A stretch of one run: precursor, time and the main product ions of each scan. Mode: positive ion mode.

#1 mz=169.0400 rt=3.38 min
| m/z | rel. int. |
|---|---|
| 123.1296 | 3 |
| 125.0859 | 3 |
| 126.0361 | 10 |
| 141.0591 | 100 |
| 151.0615 | 12 |
| 152.0162 | 34 |

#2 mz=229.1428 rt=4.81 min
| m/z | rel. int. |
|---|---|
| 111.1076 | 7 |
| 129.1014 | 35 |
| 142.1378 | 9 |
| 147.1109 | 42 |
| 193.1441 | 13 |
| 211.1862 | 100 |

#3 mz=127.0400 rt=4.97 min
| m/z | rel. int. |
|---|---|
| 57.0586 | 4 |
| 71.0663 | 7 |
| 81.0865 | 14 |
| 82.0740 | 5 |
| 83.0774 | 15 |
| 85.0745 | 12 |
| 95.0864 | 10 |
| 97.0552 | 4 |
| 98.0888 | 3 |
| 99.0601 | 48 |
| 100.1186 | 2 |
| 108.0885 | 2 |
| 109.0709 | 100 |
| 110.0959 | 3 |

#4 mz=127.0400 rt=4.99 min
| m/z | rel. int. |
|---|---|
| 57.0668 | 5 |
| 67.0300 | 3 |
| 81.0564 | 13 |
| 82.0910 | 4 |
| 85.0481 | 13 |
| 95.0354 | 9 |
| 97.0678 | 4 |
| 98.0572 | 3 |
| 99.0510 | 52 |
| 100.0884 | 2 |
| 108.0227 | 5 |
| 109.0889 | 100 |
| 110.1193 | 4 |

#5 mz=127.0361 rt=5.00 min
| m/z | rel. int. |
|---|---|
| 81.0871 | 13 |
| 83.0517 | 13 |
| 85.0877 | 16 |
| 95.0566 | 9 |
| 97.0210 | 5 |
| 98.1023 | 4 |
| 99.0682 | 56 |
| 109.0818 | 100 |
| 110.1513 | 4 |

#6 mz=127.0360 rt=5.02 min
| m/z | rel. int. |
|---|---|
| 57.0557 | 3 |
| 69.0630 | 3 |
| 95.0828 | 8 |
| 97.0441 | 6 |
| 98.0986 | 3 |
| 99.0448 | 57 |
| 108.0917 | 5 |
| 109.0463 | 100 |
| 110.0588 | 3 |

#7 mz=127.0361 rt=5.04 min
| m/z | rel. int. |
|---|---|
| 57.0443 | 4 |
| 71.0758 | 11 |
| 82.0979 | 6 |
| 85.0777 | 19 |
| 95.0625 | 8 |
| 99.0638 | 50 |
| 100.0545 | 3 |
| 109.0697 | 100 |
| 110.0990 | 3 |

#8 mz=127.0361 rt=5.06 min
| m/z | rel. int. |
|---|---|
| 57.0590 | 4 |
| 69.0549 | 3 |
| 81.0400 | 11 |
| 83.0957 | 15 |
| 85.0772 | 13 |
| 95.1094 | 10 |
| 97.0414 | 3 |
| 99.0718 | 51 |
| 108.0871 | 4 |
| 109.0787 | 100 |

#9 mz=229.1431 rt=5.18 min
| m/z | rel. int. |
|---|---|
| 101.1395 | 2 |
| 111.1234 | 6 |
| 129.1020 | 39 |
| 141.1314 | 5 |
| 142.1401 | 8 |
| 147.0914 | 48 |
| 193.1665 | 15 |
| 211.1577 | 100 |

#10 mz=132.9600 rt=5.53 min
| m/z | rel. int. |
|---|---|
| 89.0192 | 100 |
| 97.1172 | 6 |
| 105.1127 | 15 |
| 115.1382 | 23 |

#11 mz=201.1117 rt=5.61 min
| m/z | rel. int. |
|---|---|
| 101.1049 | 5 |
| 111.0794 | 29 |
| 129.0969 | 100 |
| 147.0946 | 7 |
| 165.1028 | 3 |
| 169.1042 | 5 |
| 173.1649 | 2 |
| 183.0763 | 96 |
| 184.9850 | 3 |

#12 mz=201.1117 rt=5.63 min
| m/z | rel. int. |
|---|---|
| 111.0845 | 27 |
| 129.1064 | 95 |
| 147.0518 | 7 |
| 155.1203 | 2 |
| 157.1029 | 2 |
| 165.1233 | 3 |
| 168.9959 | 6 |
| 173.1000 | 2 |
| 183.1136 | 100 |
| 185.0283 | 3 |

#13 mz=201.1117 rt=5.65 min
| m/z | rel. int. |
|---|---|
| 101.1119 | 4 |
| 111.1200 | 31 |
| 129.0730 | 100 |
| 147.0941 | 7 |
| 155.0573 | 2 |
| 157.0628 | 2 |
| 165.0897 | 2 |
| 169.0168 | 6 |
| 173.0748 | 2 |
| 183.1184 | 100 |
| 184.9828 | 3 |

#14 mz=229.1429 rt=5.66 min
| m/z | rel. int. |
|---|---|
| 101.1336 | 2 |
| 111.0908 | 7 |
| 129.1031 | 37 |
| 142.0977 | 4 |
| 147.1033 | 44 |
| 183.0240 | 2 |
| 193.1100 | 13 |
| 211.1410 | 100 |

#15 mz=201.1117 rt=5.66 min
| m/z | rel. int. |
|---|---|
| 101.0539 | 4 |
| 111.0741 | 29 |
| 129.0624 | 98 |
| 147.0604 | 7 |
| 153.0456 | 2 |
| 155.0515 | 2 |
| 157.0396 | 2 |
| 165.1401 | 3 |
| 168.9859 | 5 |
| 183.0891 | 100 |
| 184.9453 | 3 |

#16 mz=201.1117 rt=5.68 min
| m/z | rel. int. |
|---|---|
| 101.0873 | 4 |
| 111.0839 | 29 |
| 129.0556 | 99 |
| 147.0643 | 7 |
| 153.1930 | 2 |
| 155.0846 | 2 |
| 165.0760 | 3 |
| 169.0206 | 5 |
| 173.0749 | 2 |
| 183.0767 | 100 |
| 184.9432 | 3 |

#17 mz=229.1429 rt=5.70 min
| m/z | rel. int. |
|---|---|
| 111.1220 | 7 |
| 129.1004 | 35 |
| 141.1199 | 5 |
| 142.1420 | 4 |
| 147.0931 | 40 |
| 183.1074 | 2 |
| 185.0876 | 2 |
| 193.1440 | 13 |
| 197.0671 | 2 |
| 201.0756 | 2 |
| 211.1435 | 100 |

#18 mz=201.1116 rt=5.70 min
| m/z | rel. int. |
|---|---|
| 101.0828 | 4 |
| 111.0830 | 28 |
| 129.0815 | 91 |
| 147.0321 | 7 |
| 154.9991 | 3 |
| 165.1381 | 3 |
| 168.9861 | 4 |
| 173.0892 | 3 |
| 183.1003 | 100 |
| 184.9399 | 2 |

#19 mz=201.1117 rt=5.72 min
| m/z | rel. int. |
|---|---|
| 101.1261 | 4 |
| 111.1074 | 29 |
| 129.0713 | 94 |
| 147.0627 | 7 |
| 155.0156 | 2 |
| 157.0113 | 2 |
| 165.0790 | 3 |
| 168.9763 | 5 |
| 173.0598 | 2 |
| 183.0938 | 100 |
| 184.9638 | 3 |

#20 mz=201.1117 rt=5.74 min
| m/z | rel. int. |
|---|---|
| 101.1274 | 4 |
| 111.0912 | 29 |
| 129.0715 | 98 |
| 147.1182 | 7 |
| 155.1114 | 2 |
| 165.1393 | 3 |
| 169.0119 | 4 |
| 173.0927 | 2 |
| 183.0902 | 100 |
| 184.9461 | 2 |

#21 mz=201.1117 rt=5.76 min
| m/z | rel. int. |
|---|---|
| 101.1320 | 4 |
| 111.1158 | 29 |
| 129.0756 | 100 |
| 147.0762 | 7 |
| 155.0904 | 2 |
| 165.1459 | 2 |
| 169.0521 | 5 |
| 173.0742 | 2 |
| 183.0997 | 97 |
| 184.8368 | 3 |

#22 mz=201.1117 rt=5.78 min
| m/z | rel. int. |
|---|---|
| 101.0929 | 4 |
| 111.1251 | 29 |
| 129.1003 | 98 |
| 147.1325 | 7 |
| 155.0199 | 2 |
| 165.1487 | 3 |
| 169.0449 | 5 |
| 173.1902 | 3 |
| 183.1294 | 100 |
| 184.9980 | 2 |

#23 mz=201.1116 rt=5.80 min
| m/z | rel. int. |
|---|---|
| 111.1338 | 30 |
| 129.0970 | 96 |
| 147.1198 | 6 |
| 155.0423 | 3 |
| 157.0631 | 2 |
| 165.1451 | 2 |
| 169.0680 | 5 |
| 173.1348 | 2 |
| 183.1287 | 100 |

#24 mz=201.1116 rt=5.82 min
| m/z | rel. int. |
|---|---|
| 101.1149 | 5 |
| 111.0763 | 30 |
| 129.0619 | 99 |
| 147.0498 | 7 |
| 153.1854 | 2 |
| 165.0861 | 3 |
| 169.0416 | 4 |
| 183.0992 | 100 |

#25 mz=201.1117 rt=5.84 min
| m/z | rel. int. |
|---|---|
| 101.1010 | 5 |
| 129.0802 | 100 |
| 147.0824 | 7 |
| 153.1797 | 2 |
| 155.1138 | 3 |
| 165.1171 | 2 |
| 169.0120 | 4 |
| 173.0739 | 2 |
| 183.0947 | 100 |

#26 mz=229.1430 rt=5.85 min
| m/z | rel. int. |
|---|---|
| 83.1141 | 5 |
| 101.1413 | 2 |
| 111.1023 | 7 |
| 129.1035 | 35 |
| 141.1170 | 4 |
| 142.1237 | 4 |
| 147.0483 | 45 |
| 183.0379 | 2 |
| 193.1067 | 11 |
| 201.0674 | 2 |
| 211.1404 | 100 |
| 211.7779 | 3 |

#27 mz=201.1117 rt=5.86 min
| m/z | rel. int. |
|---|---|
| 101.1345 | 4 |
| 111.1149 | 32 |
| 129.0950 | 97 |
| 147.1039 | 7 |
| 153.0784 | 2 |
| 155.0912 | 2 |
| 157.0807 | 2 |
| 165.1389 | 2 |
| 169.0085 | 4 |
| 173.1070 | 2 |
| 183.1364 | 100 |

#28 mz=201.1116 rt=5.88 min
| m/z | rel. int. |
|---|---|
| 101.1229 | 4 |
| 111.0877 | 27 |
| 129.0737 | 95 |
| 147.0984 | 7 |
| 153.1166 | 2 |
| 165.1978 | 2 |
| 168.9972 | 4 |
| 183.1310 | 100 |

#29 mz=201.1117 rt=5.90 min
| m/z | rel. int. |
|---|---|
| 101.1088 | 4 |
| 111.1101 | 28 |
| 129.0951 | 97 |
| 147.1023 | 8 |
| 153.1396 | 2 |
| 157.0396 | 3 |
| 165.0846 | 3 |
| 169.0318 | 3 |
| 173.1115 | 2 |
| 183.0548 | 100 |

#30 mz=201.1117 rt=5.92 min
| m/z | rel. int. |
|---|---|
| 101.1066 | 4 |
| 111.0874 | 28 |
| 129.0505 | 99 |
| 147.0744 | 7 |
| 155.1129 | 2 |
| 165.1329 | 3 |
| 169.0165 | 4 |
| 173.0914 | 2 |
| 183.0780 | 100 |

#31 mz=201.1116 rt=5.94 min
| m/z | rel. int. |
|---|---|
| 111.1011 | 29 |
| 129.0956 | 100 |
| 147.0905 | 8 |
| 153.1946 | 2 |
| 155.1064 | 3 |
| 157.0514 | 3 |
| 165.0982 | 2 |
| 169.0440 | 3 |
| 173.0955 | 2 |
| 183.1236 | 100 |

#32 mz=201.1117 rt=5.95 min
| m/z | rel. int. |
|---|---|
| 101.1196 | 5 |
| 111.0989 | 28 |
| 129.0891 | 99 |
| 147.0667 | 7 |
| 155.1427 | 2 |
| 165.0707 | 3 |
| 169.0281 | 3 |
| 183.0920 | 100 |

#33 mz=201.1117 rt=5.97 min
| m/z | rel. int. |
|---|---|
| 101.0834 | 4 |
| 111.0993 | 29 |
| 129.0447 | 97 |
| 147.0678 | 7 |
| 153.0591 | 3 |
| 155.0184 | 3 |
| 165.1527 | 2 |
| 168.9932 | 2 |
| 183.0873 | 100 |

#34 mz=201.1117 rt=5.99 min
| m/z | rel. int. |
|---|---|
| 111.0756 | 28 |
| 129.0492 | 95 |
| 147.0775 | 8 |
| 155.0721 | 2 |
| 165.1176 | 2 |
| 169.1156 | 4 |
| 183.0634 | 100 |

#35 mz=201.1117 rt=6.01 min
| m/z | rel. int. |
|---|---|
| 101.1208 | 5 |
| 111.0779 | 30 |
| 129.0358 | 96 |
| 147.0988 | 8 |
| 153.1827 | 2 |
| 155.1208 | 3 |
| 165.1650 | 2 |
| 169.0092 | 3 |
| 183.0645 | 100 |

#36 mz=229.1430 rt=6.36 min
| m/z | rel. int. |
|---|---|
| 101.1154 | 3 |
| 111.0891 | 6 |
| 129.1031 | 34 |
| 141.1078 | 5 |
| 142.1292 | 2 |
| 147.1117 | 44 |
| 193.1048 | 12 |
| 211.1520 | 100 |

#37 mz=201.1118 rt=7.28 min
| m/z | rel. int. |
|---|---|
| 101.0900 | 4 |
| 111.0824 | 32 |
| 129.0442 | 94 |
| 147.0729 | 6 |
| 153.1250 | 2 |
| 165.2058 | 2 |
| 169.0600 | 3 |
| 173.0883 | 2 |
| 183.1059 | 100 |

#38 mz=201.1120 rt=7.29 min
| m/z | rel. int. |
|---|---|
| 101.0937 | 4 |
| 111.1043 | 30 |
| 129.0507 | 100 |
| 147.0517 | 7 |
| 154.9896 | 3 |
| 157.0179 | 2 |
| 159.1727 | 2 |
| 165.1264 | 2 |
| 169.0164 | 3 |
| 173.0825 | 3 |
| 183.0959 | 100 |

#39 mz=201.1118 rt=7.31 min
| m/z | rel. int. |
|---|---|
| 101.0867 | 4 |
| 111.0861 | 31 |
| 129.0292 | 96 |
| 147.0538 | 7 |
| 153.1383 | 2 |
| 155.0883 | 3 |
| 165.1155 | 2 |
| 169.0123 | 4 |
| 173.0830 | 3 |
| 183.0720 | 100 |

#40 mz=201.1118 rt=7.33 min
| m/z | rel. int. |
|---|---|
| 111.1002 | 30 |
| 129.0375 | 95 |
| 147.0579 | 7 |
| 153.1308 | 2 |
| 155.0517 | 3 |
| 165.1229 | 2 |
| 169.0412 | 4 |
| 173.0785 | 2 |
| 183.0781 | 100 |

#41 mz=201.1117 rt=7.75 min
| m/z | rel. int. |
|---|---|
| 101.1143 | 4 |
| 111.0807 | 30 |
| 129.0747 | 97 |
| 147.0849 | 7 |
| 153.0435 | 2 |
| 155.0316 | 4 |
| 157.0167 | 3 |
| 165.1956 | 4 |
| 169.0154 | 5 |
| 173.1521 | 2 |
| 183.1103 | 100 |

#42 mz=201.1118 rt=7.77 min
| m/z | rel. int. |
|---|---|
| 101.1150 | 4 |
| 111.1183 | 29 |
| 129.0640 | 99 |
| 147.0742 | 7 |
| 155.0501 | 4 |
| 157.0941 | 3 |
| 165.2135 | 3 |
| 169.0387 | 4 |
| 173.0598 | 3 |
| 183.0997 | 100 |

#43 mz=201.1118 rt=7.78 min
| m/z | rel. int. |
|---|---|
| 101.1262 | 4 |
| 111.0908 | 29 |
| 129.0984 | 98 |
| 147.0836 | 7 |
| 155.0182 | 4 |
| 157.0249 | 3 |
| 165.1994 | 3 |
| 169.0303 | 5 |
| 171.1539 | 2 |
| 173.1118 | 2 |
| 183.1216 | 100 |

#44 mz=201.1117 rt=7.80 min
| m/z | rel. int. |
|---|---|
| 111.1125 | 29 |
| 129.0987 | 91 |
| 147.1149 | 7 |
| 155.1193 | 4 |
| 157.1119 | 2 |
| 165.1300 | 3 |
| 169.0561 | 7 |
| 173.1010 | 3 |
| 183.1402 | 100 |

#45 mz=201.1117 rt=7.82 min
| m/z | rel. int. |
|---|---|
| 111.1155 | 27 |
| 129.0904 | 95 |
| 147.0449 | 7 |
| 155.0536 | 4 |
| 157.0817 | 3 |
| 165.1445 | 3 |
| 169.0206 | 6 |
| 173.0839 | 2 |
| 183.0914 | 100 |

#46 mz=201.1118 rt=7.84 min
| m/z | rel. int. |
|---|---|
| 101.1099 | 4 |
| 111.0887 | 28 |
| 129.0675 | 92 |
| 147.0589 | 7 |
| 154.9831 | 4 |
| 157.0353 | 2 |
| 165.0843 | 3 |
| 169.0829 | 5 |
| 183.0645 | 100 |

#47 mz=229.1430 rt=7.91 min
| m/z | rel. int. |
|---|---|
| 83.1032 | 5 |
| 101.1333 | 3 |
| 111.0627 | 7 |
| 129.1041 | 36 |
| 141.0851 | 4 |
| 147.0874 | 42 |
| 193.1300 | 11 |
| 197.0877 | 2 |
| 211.1172 | 100 |

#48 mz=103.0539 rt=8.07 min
| m/z | rel. int. |
|---|---|
| 56.1349 | 3 |
| 58.2903 | 2 |
| 59.1714 | 17 |
| 60.1714 | 11 |
| 71.1339 | 15 |
| 73.1490 | 2 |
| 74.1938 | 6 |
| 75.1593 | 7 |
| 77.1087 | 5 |
| 84.2150 | 11 |
| 85.1346 | 100 |
| 86.1738 | 4 |

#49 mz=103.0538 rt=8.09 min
| m/z | rel. int. |
|---|---|
| 59.0858 | 17 |
| 71.1054 | 13 |
| 72.1071 | 4 |
| 77.0816 | 7 |
| 84.1105 | 12 |
| 85.0607 | 100 |
| 86.0443 | 6 |

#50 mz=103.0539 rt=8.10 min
| m/z | rel. int. |
|---|---|
| 57.0181 | 5 |
| 71.0910 | 17 |
| 73.0435 | 3 |
| 85.0813 | 100 |

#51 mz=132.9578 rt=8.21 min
| m/z | rel. int. |
|---|---|
| 86.1223 | 14 |
| 87.0693 | 14 |
| 88.0316 | 6 |
| 88.9819 | 100 |
| 90.0697 | 4 |
| 91.0742 | 2 |
| 97.0561 | 4 |
| 101.0486 | 36 |
| 105.0401 | 15 |
| 115.0106 | 7 |

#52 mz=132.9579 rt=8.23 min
| m/z | rel. int. |
|---|---|
| 86.1018 | 15 |
| 87.0598 | 19 |
| 88.0018 | 7 |
| 88.9874 | 100 |
| 90.0498 | 4 |
| 91.1243 | 4 |
| 100.9948 | 30 |
| 105.0989 | 14 |
| 115.0293 | 7 |

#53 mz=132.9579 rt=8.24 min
| m/z | rel. int. |
|---|---|
| 86.1071 | 16 |
| 87.0630 | 19 |
| 88.0645 | 7 |
| 88.9320 | 100 |
| 90.0445 | 5 |
| 91.1214 | 2 |
| 97.1036 | 3 |
| 101.0334 | 28 |
| 105.0659 | 14 |
| 115.1301 | 6 |

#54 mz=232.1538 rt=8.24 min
| m/z | rel. int. |
|---|---|
| 85.0871 | 79 |
| 144.1511 | 3 |
| 173.1272 | 100 |
| 187.1544 | 2 |
| 189.1372 | 11 |
| 214.2019 | 2 |

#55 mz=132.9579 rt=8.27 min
| m/z | rel. int. |
|---|---|
| 87.0734 | 16 |
| 88.0268 | 6 |
| 88.9817 | 100 |
| 90.0110 | 6 |
| 101.0200 | 33 |
| 105.1154 | 14 |
| 115.0823 | 8 |

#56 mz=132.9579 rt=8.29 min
| m/z | rel. int. |
|---|---|
| 88.0915 | 7 |
| 88.9903 | 100 |
| 90.0373 | 5 |
| 91.0927 | 4 |
| 97.1017 | 4 |
| 101.0663 | 32 |
| 105.0810 | 18 |
| 114.1279 | 2 |
| 115.0893 | 5 |

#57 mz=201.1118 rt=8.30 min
| m/z | rel. int. |
|---|---|
| 101.1330 | 4 |
| 111.0894 | 27 |
| 129.0610 | 99 |
| 147.0626 | 7 |
| 153.1116 | 2 |
| 155.0222 | 10 |
| 157.1230 | 3 |
| 165.0915 | 2 |
| 169.1491 | 6 |
| 171.0196 | 5 |
| 173.1005 | 3 |
| 183.0964 | 100 |

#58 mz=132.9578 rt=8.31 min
| m/z | rel. int. |
|---|---|
| 86.1235 | 15 |
| 87.0585 | 17 |
| 88.0316 | 7 |
| 88.9844 | 100 |
| 90.0859 | 4 |
| 91.1161 | 3 |
| 97.0580 | 4 |
| 101.0471 | 36 |
| 105.0722 | 15 |
| 115.0629 | 6 |

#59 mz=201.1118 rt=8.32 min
| m/z | rel. int. |
|---|---|
| 101.0947 | 4 |
| 111.0544 | 30 |
| 129.0645 | 100 |
| 147.0593 | 6 |
| 153.1300 | 2 |
| 155.1012 | 9 |
| 157.0112 | 2 |
| 165.0930 | 3 |
| 169.0175 | 5 |
| 171.0027 | 5 |
| 173.1409 | 2 |
| 183.0670 | 100 |

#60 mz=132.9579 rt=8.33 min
| m/z | rel. int. |
|---|---|
| 87.0789 | 17 |
| 88.0620 | 8 |
| 88.9784 | 100 |
| 90.0167 | 5 |
| 97.1053 | 3 |
| 101.0240 | 33 |
| 105.0890 | 17 |
| 115.0521 | 6 |

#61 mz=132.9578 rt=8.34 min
| m/z | rel. int. |
|---|---|
| 86.0918 | 13 |
| 87.0461 | 17 |
| 88.0225 | 5 |
| 88.9897 | 100 |
| 90.1018 | 6 |
| 101.0661 | 32 |
| 105.0671 | 16 |
| 115.0199 | 6 |

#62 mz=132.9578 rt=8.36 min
| m/z | rel. int. |
|---|---|
| 86.0966 | 13 |
| 87.0549 | 16 |
| 88.0183 | 5 |
| 88.9434 | 100 |
| 90.0512 | 6 |
| 91.0607 | 3 |
| 97.1144 | 3 |
| 101.0299 | 32 |
| 105.0941 | 18 |
| 115.1036 | 6 |

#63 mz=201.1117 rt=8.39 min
| m/z | rel. int. |
|---|---|
| 111.1011 | 30 |
| 129.1169 | 90 |
| 147.1548 | 5 |
| 155.0743 | 9 |
| 157.0463 | 3 |
| 169.1536 | 5 |
| 171.0674 | 5 |
| 173.1574 | 3 |
| 183.1406 | 100 |

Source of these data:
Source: Homo sapiens
Mass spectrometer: LTQ Orbitrap Velos (Thermo Scientific)
Study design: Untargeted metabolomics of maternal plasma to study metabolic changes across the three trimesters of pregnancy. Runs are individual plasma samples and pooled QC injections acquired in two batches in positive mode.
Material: maternal plasma
Data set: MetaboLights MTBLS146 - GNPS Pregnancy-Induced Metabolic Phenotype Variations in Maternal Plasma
